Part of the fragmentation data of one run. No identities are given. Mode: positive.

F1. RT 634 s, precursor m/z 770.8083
#peak_mz | Int.
150.131 | 5
158.964 | 16
226.951 | 100
227.959 | 11
228.949 | 6
294.935 | 8
310.256 | 5
362.925 | 41
363.921 | 7
369.222 | 6
429.228 | 5
430.913 | 42
432.923 | 7
566.874 | 7
634.899 | 6
767.487 | 8
767.554 | 6
768.537 | 8

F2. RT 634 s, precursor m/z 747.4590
#peak_mz | Int.
158.963 | 45
200.952 | 49
205.087 | 32
226.951 | 91
242.924 | 34
251.091 | 100
267.965 | 30
269.099 | 31
336.926 | 77
358.171 | 30
360.211 | 37
381.225 | 37
404.916 | 40
613.483 | 51
688.503 | 32
730.432 | 31
744.543 | 65
745.530 | 47

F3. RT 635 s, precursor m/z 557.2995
#peak_mz | Int.
151.109 | 6
166.133 | 7
180.111 | 7
209.113 | 100
210.118 | 19
211.131 | 15
216.921 | 11
218.924 | 7
225.092 | 9
226.951 | 11
227.121 | 6
259.078 | 6
293.206 | 6
294.207 | 5
322.245 | 7
445.198 | 18
446.205 | 5
555.479 | 7

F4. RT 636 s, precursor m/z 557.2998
#peak_mz | Int.
158.961 | 12
180.111 | 13
209.115 | 100
210.118 | 23
211.134 | 11
216.922 | 16
225.090 | 15
226.955 | 10
227.130 | 19
266.187 | 8
282.278 | 10
293.209 | 17
294.217 | 9
297.122 | 8
322.244 | 11
323.259 | 8
445.206 | 38
555.418 | 16

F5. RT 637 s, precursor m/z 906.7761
#peak_mz | Int.
151.136 | 17
158.972 | 33
226.954 | 57
244.883 | 16
294.950 | 27
296.962 | 17
362.925 | 76
363.937 | 29
430.913 | 100
474.338 | 17
483.274 | 16
498.903 | 41
499.904 | 37
566.884 | 50
634.877 | 24
641.275 | 22
676.864 | 17
886.571 | 17

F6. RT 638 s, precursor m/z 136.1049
#peak_mz | Int.
91.060 | 6
92.058 | 5
93.071 | 4
94.064 | 5
96.071 | 5
103.052 | 4
104.053 | 10
106.067 | 36
107.069 | 16
107.089 | 7
118.066 | 7
120.081 | 60
121.088 | 100
122.093 | 12
122.891 | 2
123.081 | 4
124.083 | 5
134.098 | 6

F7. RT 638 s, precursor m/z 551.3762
#peak_mz | Int.
123.041 | 53
123.117 | 65
133.109 | 55
157.102 | 53
195.136 | 65
198.142 | 61
200.950 | 96
226.951 | 54
265.960 | 60
295.164 | 68
308.216 | 65
310.937 | 53
321.199 | 100
413.268 | 53
421.255 | 58
447.297 | 58
549.471 | 71
549.506 | 54

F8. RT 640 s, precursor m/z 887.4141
#peak_mz | Int.
226.953 | 100
253.072 | 47
270.977 | 32
333.949 | 38
336.929 | 36
362.929 | 69
371.283 | 34
411.916 | 34
478.834 | 34
494.568 | 63
518.844 | 33
566.889 | 36
592.301 | 38
610.874 | 39
623.436 | 33
666.754 | 35
747.501 | 33
793.115 | 34

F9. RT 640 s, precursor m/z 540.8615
#peak_mz | Int.
129.987 | 22
154.059 | 16
184.013 | 14
197.975 | 14
200.951 | 100
201.957 | 35
226.955 | 15
242.939 | 14
255.926 | 14
264.264 | 15
265.968 | 14
272.155 | 13
295.988 | 14
339.117 | 18
360.328 | 15
367.218 | 15
501.270 | 15
539.342 | 16

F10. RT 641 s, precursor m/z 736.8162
#peak_mz | Int.
226.952 | 100
243.946 | 10
261.127 | 11
336.926 | 10
362.924 | 17
427.159 | 12
430.920 | 23
464.049 | 13
482.348 | 13
498.901 | 15
535.349 | 11
566.881 | 12
600.868 | 10
622.028 | 11
634.876 | 15
702.839 | 10
733.549 | 10
734.459 | 11

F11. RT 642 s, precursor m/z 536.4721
#peak_mz | Int.
91.062 | 5
113.094 | 4
121.106 | 6
129.988 | 7
158.960 | 6
161.137 | 4
193.085 | 4
226.950 | 5
250.249 | 13
251.256 | 4
256.262 | 7
262.253 | 100
263.258 | 19
265.960 | 9
280.265 | 19
467.803 | 4
533.338 | 4
534.407 | 6

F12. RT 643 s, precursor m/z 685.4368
#peak_mz | Int.
150.127 | 17
197.977 | 16
226.946 | 33
265.964 | 17
282.000 | 16
294.153 | 18
294.932 | 23
323.041 | 18
354.914 | 17
360.855 | 18
362.939 | 18
381.236 | 22
401.941 | 19
411.183 | 20
465.207 | 17
483.327 | 16
683.449 | 17
685.442 | 100

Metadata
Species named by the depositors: Scleractinia
MS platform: maXis
Preparation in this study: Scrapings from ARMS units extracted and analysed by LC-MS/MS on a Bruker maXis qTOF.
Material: ARMS unit scrapings
Setting: coral reef with pH gradient, Papua New Guinea
Method: maXis qTOF LC-MS
Project: Papua New Guinea pH gradient ARMS
